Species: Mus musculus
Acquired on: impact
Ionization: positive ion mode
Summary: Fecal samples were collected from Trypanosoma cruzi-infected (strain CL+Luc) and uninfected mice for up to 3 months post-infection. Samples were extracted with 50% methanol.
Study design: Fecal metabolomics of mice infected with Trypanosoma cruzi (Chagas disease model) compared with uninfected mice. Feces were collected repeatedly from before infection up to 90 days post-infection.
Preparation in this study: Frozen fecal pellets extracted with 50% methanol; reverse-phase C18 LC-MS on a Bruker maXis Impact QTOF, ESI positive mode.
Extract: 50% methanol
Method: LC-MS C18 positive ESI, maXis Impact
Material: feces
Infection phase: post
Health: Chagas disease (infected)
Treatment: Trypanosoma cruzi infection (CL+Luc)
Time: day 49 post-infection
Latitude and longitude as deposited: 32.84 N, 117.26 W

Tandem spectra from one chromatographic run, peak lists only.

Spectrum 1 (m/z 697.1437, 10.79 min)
strong (>30%): 697.1447
medium (5-30%): 447.2962
weak (<5%): 117.0973 175.1385 389.2538 395.2561 419.2653 424.2740 438.2923 453.2982 467.3136 477.3066 482.3170 505.3372 563.3791 621.4200 651.4324 679.4617

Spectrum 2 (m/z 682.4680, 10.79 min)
strong (>30%): 682.4681
medium (5-30%): 447.2950 679.4615
weak (<5%): 117.0975 389.2547 402.2632 409.2702 431.2849 433.2796 438.2903 460.3053 467.3113 489.3239 491.3235 505.3371 563.3781 621.4211 665.4450

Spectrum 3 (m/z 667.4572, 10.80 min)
strong (>30%): 667.4576
medium (5-30%): 117.0977 175.1376 380.2505 389.2549 409.2704 438.2913 447.2951 467.3138 496.3336 505.3375 563.3784 621.4195 648.4477
weak (<5%): 233.1797 467.8136 525.3523 648.1114

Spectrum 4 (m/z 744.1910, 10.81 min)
strong (>30%): 99.0870 117.0971 157.1266 175.1380 233.1799 389.2541 447.2955 497.3238 505.3359 563.3781 621.4203 679.4608 681.4437 737.5044 740.4987 740.8337 741.1685 741.5055

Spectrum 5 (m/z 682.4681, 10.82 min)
strong (>30%): 682.4684
medium (5-30%): 447.2950 679.4614
weak (<5%): 117.0975 375.2395 389.2539 402.2628 431.2839 433.2799 438.2913 460.3037 467.3124 489.3249 491.3229 505.3386 563.3792 621.4209 665.4467

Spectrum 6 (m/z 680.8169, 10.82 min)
strong (>30%): 117.0971 175.1386 389.2545 402.2609 409.2710 431.2830 433.2796 438.2910 447.2962 467.3113 489.3246 491.3215 505.3393 549.3631 563.3781 607.4044 621.4195 665.4476

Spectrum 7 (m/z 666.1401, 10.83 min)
strong (>30%): 117.0975 175.1385 380.2500 389.2549 409.2715 438.2921 438.7939 447.2963 467.3121 496.3328 505.3372 525.3526 563.3791 621.4224 662.7892 663.1204 663.4528
medium (5-30%): 233.1797

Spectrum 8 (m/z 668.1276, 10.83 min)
strong (>30%): 668.1277
medium (5-30%): 117.0973 175.1381 380.2501 389.2540 409.2708 409.7728 438.2916 438.7928 447.2956 467.3122 467.8139 496.3339 505.3366 525.3538 563.3792 621.4202 666.4538

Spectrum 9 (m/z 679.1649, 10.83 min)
strong (>30%): 117.0971 175.1382 389.2534 402.2640 409.2700 431.2840 433.2802 438.2921 447.2941 460.3037 489.3236 491.3209 505.3369 563.3778 607.4053 621.4210 665.4475 677.4609

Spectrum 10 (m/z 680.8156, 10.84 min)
strong (>30%): 117.0969 175.1382 375.2375 389.2523 431.2834 433.2806 438.2921 447.2942 460.3041 467.3108 489.3218 491.3189 505.3374 549.3625 563.3763 607.4032 621.4183 665.4462

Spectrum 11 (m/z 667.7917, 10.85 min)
strong (>30%): 667.7924
medium (5-30%): 380.2491 389.2535 409.2708 438.2899 447.2960 467.3124 496.3334 505.3363 563.3782 621.4202
weak (<5%): 117.0973 175.1378 351.2287 409.7719 438.7937 467.8148 525.3543

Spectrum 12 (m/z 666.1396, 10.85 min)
strong (>30%): 117.0975 175.1382 380.2490 389.2539 409.2705 438.2913 447.2952 467.3121 467.8132 496.3328 505.3364 525.3522 563.3770 621.4196 663.1167
medium (5-30%): 186.1296 438.7920 622.4254

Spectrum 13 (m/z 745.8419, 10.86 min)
strong (>30%): 745.8423
medium (5-30%): 117.0973 447.2948 468.3021
weak (<5%): 175.1378 409.2692 410.2617 438.2893 439.2818 497.3245 505.3367 526.3466 555.3676 563.3763 621.4205 679.4603 737.5040 739.4827

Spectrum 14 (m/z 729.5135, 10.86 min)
strong (>30%): 117.0976 157.1279 175.1382 389.2556 405.2485 438.2943 446.2899 447.2944 475.3094 504.3310 505.3367 563.3782 621.4169 679.4616 695.4564 726.1628 726.4945 726.8293

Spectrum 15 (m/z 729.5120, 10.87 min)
strong (>30%): 99.0869 117.0966 157.1269 175.1380 389.2519 417.2664 438.2895 446.2870 447.2929 475.3066 504.3287 505.3335 563.3766 621.4187 679.4589 695.4567 726.1564 726.4902

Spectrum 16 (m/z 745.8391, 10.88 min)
strong (>30%): 745.8399
medium (5-30%): 117.0964 447.2931
weak (<5%): 175.1375 389.2532 409.2690 410.2589 438.2893 439.2798 468.3015 497.3207 505.3337 526.3430 555.3615 621.4190 679.4605 737.5010 739.4850

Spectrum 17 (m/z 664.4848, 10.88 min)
strong (>30%): 117.0969 175.1377 313.2017 380.2489 389.2533 409.2683 438.2907 438.7922 447.2935 467.3114 467.8130 496.3322 505.3341 525.3525 563.3780 621.4182
medium (5-30%): 351.2264 622.4198

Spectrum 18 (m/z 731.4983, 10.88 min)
strong (>30%): 731.4979
medium (5-30%): 117.0968 389.2514 438.2899 446.2860 447.2930 475.3071 504.3287 505.3345 533.3491 563.3776 621.4172 679.4589
weak (<5%): 175.1374 409.2697 417.2668 467.3093 695.4554

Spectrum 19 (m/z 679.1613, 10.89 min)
strong (>30%): 117.0965 175.1376 389.2525 402.2601 409.2701 431.2799 433.2773 438.2912 447.2925 460.3039 467.3092 489.3202 491.3185 505.3340 563.3764 621.4172 665.4438 677.4565

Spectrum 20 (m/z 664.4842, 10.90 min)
strong (>30%): 117.0968 175.1374 380.2477 389.2525 409.2679 438.2894 438.7906 447.2937 467.3094 467.8116 496.3295 505.3346 525.3511 563.3769 621.4161
medium (5-30%): 313.2005 351.2273 622.4224

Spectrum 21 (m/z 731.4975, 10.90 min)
strong (>30%): 731.4983
medium (5-30%): 117.0965 175.1378 389.2499 417.2648 446.2883 447.2936 475.3071 504.3282 505.3325 563.3757 679.4577
weak (<5%): 388.2456 409.2679 438.2889 467.3091 621.4167 695.4539

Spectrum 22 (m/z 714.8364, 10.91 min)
strong (>30%): 117.0966 175.1367 389.2527 409.2698 419.2626 424.2739 438.2882 447.2915 453.2966 482.3158 505.3341 563.3754 621.4189 679.4575 709.4697 711.4788 711.8158 712.1498

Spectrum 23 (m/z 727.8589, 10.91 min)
strong (>30%): 117.0967 175.1382 388.2455 389.2520 409.2700 417.2670 446.2843 447.2914 467.3089 475.3074 504.3270 505.3325 563.3755 621.4155 679.4581 695.4546 725.4891 725.8198

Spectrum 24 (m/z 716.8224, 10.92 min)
strong (>30%): 716.8229
medium (5-30%): 117.0969 389.2521 409.2684 419.2623 424.2745 438.2913 447.2915 453.2944 467.3105 482.3161 505.3344 511.3348 563.3746 621.4163 679.4583 714.2325 714.4805

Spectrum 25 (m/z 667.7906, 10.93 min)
strong (>30%): 667.7908
medium (5-30%): 389.2530 409.2700 438.2904 447.2943 467.3116 496.3320 505.3350 563.3778 621.4194
weak (<5%): 117.0970 175.1379 313.2024 380.2492 438.7923 467.8117 496.8330 525.3520

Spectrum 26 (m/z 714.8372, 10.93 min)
strong (>30%): 117.0969 175.1378 389.2545 419.2623 424.2738 438.2907 447.2939 453.2958 467.3105 477.3066 482.3152 505.3343 511.3379 563.3778 621.4178 679.4615 709.4699 711.8172

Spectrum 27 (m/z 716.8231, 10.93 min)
strong (>30%): 716.8245
medium (5-30%): 117.0971 389.2530 395.2548 409.2700 424.2752 438.2893 447.2955 453.2957 467.3118 482.3169 505.3372 540.3587 563.3778 621.4188 679.4597 709.4708 714.2338

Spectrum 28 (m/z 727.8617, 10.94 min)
strong (>30%): 117.0969 175.1381 389.2526 417.2661 438.2894 446.2873 447.2948 475.3087 504.3289 505.3365 533.3486 563.3748 621.4203 679.4598 695.4546 725.4887 725.8203 726.1563

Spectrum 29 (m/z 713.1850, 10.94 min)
strong (>30%): 117.0970 175.1384 389.2541 395.2529 419.2638 424.2746 438.2895 447.2932 453.2964 467.3119 477.3051 482.3155 505.3368 511.3377 563.3755 621.4179 679.4607 709.4719

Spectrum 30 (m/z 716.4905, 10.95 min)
strong (>30%): 716.4908
medium (5-30%): 447.2950
weak (<5%): 117.0970 175.1385 395.2546 409.2692 419.2639 424.2758 438.2924 453.2957 482.3168 505.3345 511.3379 563.3780 593.3881 621.4193 679.4619 709.4695

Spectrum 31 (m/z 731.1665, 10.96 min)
strong (>30%): 731.1667
medium (5-30%): 446.2895 621.4201
weak (<5%): 117.0970 389.2540 405.2486 409.2684 417.2654 438.2905 447.2949 475.3105 504.3307 505.3355 533.3512 563.3757 637.4155 679.4625 695.4584

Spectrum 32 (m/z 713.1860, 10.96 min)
strong (>30%): 117.0972 175.1388 389.2535 409.2706 419.2645 424.2748 438.2914 447.2955 453.2962 467.3103 482.3167 505.3355 511.3375 563.3768 621.4191 651.4305 679.4631 709.4746

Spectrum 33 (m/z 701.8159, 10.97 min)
strong (>30%): 701.8149
medium (5-30%): 117.0963 389.2530 431.2835 433.2800 438.2886 447.2943 460.3058 467.3120 489.3243 505.3348 563.3759 679.4614 682.1351 682.4681
weak (<5%): 409.2690 621.4176 665.4439

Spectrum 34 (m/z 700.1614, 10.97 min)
strong (>30%): 117.0972 175.1385 389.2535 431.2811 447.2964 460.3044 489.3255 505.3367 563.3768 679.4616 696.8094 697.1438 697.4764 698.4530
medium (5-30%): 438.2903 607.4033 621.4211 665.4425

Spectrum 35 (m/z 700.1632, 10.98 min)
strong (>30%): 117.0969 175.1386 389.2522 409.2678 431.2804 433.2800 438.2899 447.2946 460.3039 489.3251 505.3368 563.3767 621.4196 665.4449 679.4606 696.8085 697.1417 697.4773

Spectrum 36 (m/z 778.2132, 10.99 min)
strong (>30%): 99.0864 117.0968 157.1273 175.1382 233.1796 389.2534 409.2699 505.3347 519.3311 548.3571 621.4226 679.4629 737.4988 774.5239 774.8538 775.1901 775.5238 775.8561

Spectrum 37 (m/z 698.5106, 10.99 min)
strong (>30%): 117.0976 175.1378 389.2526 431.2812 433.2783 438.2914 447.2949 460.3032 467.3108 489.3244 491.3195 496.3319 505.3383 563.3785 621.4186 665.4456 679.4602 696.8094

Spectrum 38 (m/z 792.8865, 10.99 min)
strong (>30%): 99.0865 115.0816 117.0973 173.1025 175.1378 233.1787 389.2527 409.2710 447.2961 483.3053 496.3268 505.3372 512.3287 541.3445 621.4191 679.4610 737.5026 789.5345

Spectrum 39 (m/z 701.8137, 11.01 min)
strong (>30%): 701.8147
medium (5-30%): 117.0970 431.2813 438.2905 447.2944 460.3025 505.3385 679.4615
weak (<5%): 175.1377 380.2480 389.2531 409.2699 433.2795 467.3115 489.3246 491.3203 496.3319 621.4181

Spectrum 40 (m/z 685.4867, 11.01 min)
strong (>30%): 682.1329 682.4647 682.8018
medium (5-30%): 117.0975 389.2549 438.2918 447.2926 467.3123 563.3774 621.4188 667.4582 667.7935 679.4644 681.9516 682.2012 682.7073 683.1363 683.4673

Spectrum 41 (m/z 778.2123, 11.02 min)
strong (>30%): 99.0875 117.0976 157.1276 175.1374 233.1792 447.2932 461.2917 490.3171 505.3356 548.3551 621.4184 679.4609 725.4713 737.5009 774.5214 774.8542 775.1921 775.5269

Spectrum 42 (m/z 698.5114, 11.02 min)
strong (>30%): 117.0964 375.2374 389.2543 409.2690 431.2815 433.2795 438.2917 447.2951 460.3043 467.3117 489.3232 505.3372 549.3609 563.3785 607.4055 621.4181 665.4468 679.4606

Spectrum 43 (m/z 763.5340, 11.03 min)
strong (>30%): 99.0864 117.0979 157.1265 175.1385 233.1793 449.2743 468.3024 496.3266 526.3433 563.3756 679.4621 716.4902 737.5018 759.8467 760.1782 760.5129 760.8487 761.1843

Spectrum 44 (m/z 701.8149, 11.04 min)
strong (>30%): 701.8154
medium (5-30%): 117.0969 431.2832 438.2903 447.2947 460.3044 679.4604
weak (<5%): 389.2530 402.2619 409.2708 433.2801 467.3123 489.3228 505.3377 563.3775 607.4043 621.4177 665.4456

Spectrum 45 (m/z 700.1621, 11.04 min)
strong (>30%): 117.0967 175.1381 389.2531 402.2615 409.2686 431.2826 433.2787 438.2904 447.2942 460.3021 467.3127 489.3215 491.3195 505.3379 563.3787 621.4218 665.4445 679.4632

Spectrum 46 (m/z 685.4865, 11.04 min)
strong (>30%): 117.0970 438.2923 447.2933 467.3120 505.3347 563.3779 621.4197 679.4614 682.1310 682.4666 682.8004
medium (5-30%): 175.1380 380.2493 389.2542 409.2684 496.3317 682.2028 683.1376

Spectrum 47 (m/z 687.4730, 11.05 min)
strong (>30%): 687.4737
medium (5-30%): 117.0970 380.2495 389.2533 409.2700 438.2909 438.7921 447.2940 467.3123 467.8140 496.3316 505.3354 525.3528 563.3773 621.4193 667.4539 667.7925 679.4627

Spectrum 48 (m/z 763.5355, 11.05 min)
strong (>30%): 117.0970 157.1282 175.1377 233.1780 389.2515 410.2610 439.2802 447.2930 468.3015 505.3354 526.3435 621.4205 679.4608 737.5025 739.4790 759.8492 760.1815 760.5157

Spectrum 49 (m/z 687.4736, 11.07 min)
strong (>30%): 687.4745
medium (5-30%): 117.0972 175.1382 380.2501 389.2540 409.2700 438.2914 438.7935 447.2950 467.3119 467.8135 496.3323 505.3360 525.3536 563.3781 621.4182 679.4623 685.7072

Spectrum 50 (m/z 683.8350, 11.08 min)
strong (>30%): 117.0973 175.1380 380.2489 389.2524 409.2699 438.2909 438.7919 447.2949 467.3122 467.8136 496.3342 496.8334 505.3360 525.3535 563.3781 621.4209 679.4620 682.1323

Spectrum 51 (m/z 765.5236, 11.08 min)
strong (>30%): 765.5240
medium (5-30%): 175.1387 438.2910 439.2804 447.2938 467.3104 468.3018 497.3246 505.3345 526.3446 555.3638
weak (<5%): 117.0973 409.2694 410.2628 563.3761 621.4190 679.4581 739.4828

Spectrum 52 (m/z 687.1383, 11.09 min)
strong (>30%): 687.1382
medium (5-30%): 117.0968 380.2484 389.2527 409.2698 438.2903 447.2935 467.3118 496.3321 505.3358 563.3766 621.4183 679.4598
weak (<5%): 175.1382 409.7715 438.7913 467.8132 525.3535

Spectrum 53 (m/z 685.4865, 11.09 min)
strong (>30%): 117.0972 175.1376 380.2486 389.2529 409.2691 438.2897 438.7915 447.2949 467.3113 467.8126 496.3321 505.3359 525.3516 563.3764 621.4186 679.4609 680.4655 682.4633

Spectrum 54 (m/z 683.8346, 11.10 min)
strong (>30%): 117.0969 175.1384 351.2279 380.2498 389.2529 409.2698 438.2906 438.7925 447.2944 467.3107 467.8139 496.3319 496.8355 505.3367 525.3535 563.3787 621.4190 679.4598

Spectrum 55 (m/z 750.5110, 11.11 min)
strong (>30%): 750.5127
weak (<5%): 117.0969 157.1277 175.1380 409.2697 417.2665 438.2915 446.2884 447.2946 467.3124 475.3073 504.3303 505.3352 533.3492 563.3786 621.4188 679.4579 737.5038

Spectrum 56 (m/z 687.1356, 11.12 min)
strong (>30%): 687.1357
medium (5-30%): 389.2517 409.2686 438.2887 447.2924 467.3094 496.3298 505.3332 563.3751 621.4161 679.4577
weak (<5%): 117.0964 175.1374 380.2476 438.7907 467.8111 525.3517 680.4624

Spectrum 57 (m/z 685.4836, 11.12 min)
strong (>30%): 117.0967 175.1372 186.1283 380.2472 389.2513 409.2686 438.2879 438.7902 447.2936 467.3092 467.8108 496.3299 505.3336 525.3496 563.3755 621.4167 679.4571 680.4600

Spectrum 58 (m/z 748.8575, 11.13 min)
strong (>30%): 117.0965 157.1265 175.1374 233.1765 389.2498 409.2678 438.2874 446.2866 447.2934 467.3108 475.3077 504.3278 505.3322 563.3776 621.4185 679.4571 737.5005 745.8366

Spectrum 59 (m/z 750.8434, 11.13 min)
strong (>30%): 750.8450
medium (5-30%): 117.0968 417.2653 438.2877 446.2849 447.2927 467.3096 475.3051 504.3275 563.3752 621.4197 679.4562 737.4998
weak (<5%): 388.2444 409.2676 496.3266 505.3342 533.3465

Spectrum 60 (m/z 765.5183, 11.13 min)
strong (>30%): 765.5198
medium (5-30%): 99.0860 117.0962 157.1273 175.1381 409.2676 438.2859 439.2773 447.2917 467.3090 468.3027 496.3275 497.3202 505.3321 555.3611 563.3718 679.4619 737.4980

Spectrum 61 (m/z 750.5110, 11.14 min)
strong (>30%): 750.5110
weak (<5%): 117.0968 157.1275 388.2456 389.2530 409.2682 417.2648 438.2888 446.2866 447.2929 475.3082 504.3265 505.3338 533.3467 563.3762 621.4174 679.4598 737.4994

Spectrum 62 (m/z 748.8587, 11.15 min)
strong (>30%): 117.0967 175.1376 233.1784 389.2511 409.2687 417.2658 438.2884 446.2892 447.2935 467.3096 475.3058 504.3304 505.3334 533.3494 563.3750 621.4160 679.4570 737.5012

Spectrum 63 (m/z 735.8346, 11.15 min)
strong (>30%): 735.8354
medium (5-30%): 117.0964 424.2747 453.2944 482.3154
weak (<5%): 380.2484 389.2525 409.2704 438.2897 447.2931 467.3096 505.3358 540.3560 563.3743 679.4597 686.8021 687.1385 709.4687

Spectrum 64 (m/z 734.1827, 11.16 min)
strong (>30%): 117.0966 157.1273 175.1375 409.2672 424.2740 447.2951 453.2937 467.3109 505.3355 511.3362 621.4152 679.4587 686.8023 687.1356 709.4716 730.8278 731.1639 731.4957

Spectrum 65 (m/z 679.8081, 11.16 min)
strong (>30%): 117.0965 175.1375 233.1782 380.2472 389.2518 409.2692 438.2892 447.2935 467.3095 496.3325 505.3346 525.3505 563.3760 621.4167
medium (5-30%): 115.0808 157.1263 186.1282 371.2434

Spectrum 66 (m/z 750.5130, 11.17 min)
strong (>30%): 750.5122
medium (5-30%): 117.0965
weak (<5%): 175.1380 417.2669 438.2893 446.2867 447.2922 467.3095 475.3086 496.3299 504.3290 505.3338 533.3508 562.3712 621.4177 679.4622 695.4542 737.5034

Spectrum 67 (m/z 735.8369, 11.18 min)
strong (>30%): 735.8369
medium (5-30%): 117.0970 438.2898 453.2945
weak (<5%): 175.1381 395.2549 409.2704 419.2628 424.2729 447.2933 467.3105 482.3170 496.3323 505.3357 511.3379 621.4174 679.4594 709.4742

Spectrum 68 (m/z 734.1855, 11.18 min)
strong (>30%): 117.0971 175.1380 395.2530 419.2639 424.2738 447.2958 453.2958 467.3128 477.3042 482.3158 505.3378 511.3362 540.3557 563.3788 621.4201 679.4604 687.1390 709.4706

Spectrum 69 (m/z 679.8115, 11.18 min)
strong (>30%): 117.0969 175.1376 233.1780 351.2269 380.2468 389.2534 409.2694 438.2913 447.2944 467.3106 496.3304 505.3350 525.3538 554.3715 563.3779 621.4180
medium (5-30%): 99.0869 186.1288

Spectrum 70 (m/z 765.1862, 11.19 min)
strong (>30%): 765.1876
medium (5-30%): 117.0965 175.1379 439.2819 447.2958
weak (<5%): 99.0871 157.1282 380.2501 389.2539 410.2593 467.3113 468.3021 496.3303 497.3238 526.3408 555.3616 584.3867 739.4821

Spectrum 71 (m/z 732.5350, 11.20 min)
strong (>30%): 117.0972 175.1381 389.2544 409.2700 419.2636 424.2766 438.2910 447.2937 453.2953 467.3112 482.3157 505.3355 511.3385 540.3596 563.3787 621.4202 651.4291 679.4592

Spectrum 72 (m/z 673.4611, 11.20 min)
strong (>30%): 87.0518 108.0917 115.0820 117.0973 157.1279 175.1371 233.1786 389.2522 447.2953 505.3327 563.3787 621.4180 669.9450 670.2087 670.4483 670.9448 671.1969 671.4509

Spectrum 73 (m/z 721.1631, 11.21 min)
strong (>30%): 721.1620
medium (5-30%): 117.0973 175.1392 389.2548 447.2947 460.3051 467.3125 701.4810 701.8137 702.1528
weak (<5%): 373.2419 375.2378 433.2860 438.2925 547.3651 563.3761 679.4615 718.7270

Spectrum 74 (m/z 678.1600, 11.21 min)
strong (>30%): 117.0976 389.2543 438.2910 447.2955 505.3357 621.4213 674.7004 674.9510 675.2017 675.4523
medium (5-30%): 175.1383 380.2492 409.2729 467.3131 496.3340 525.3536 563.3788 674.4489
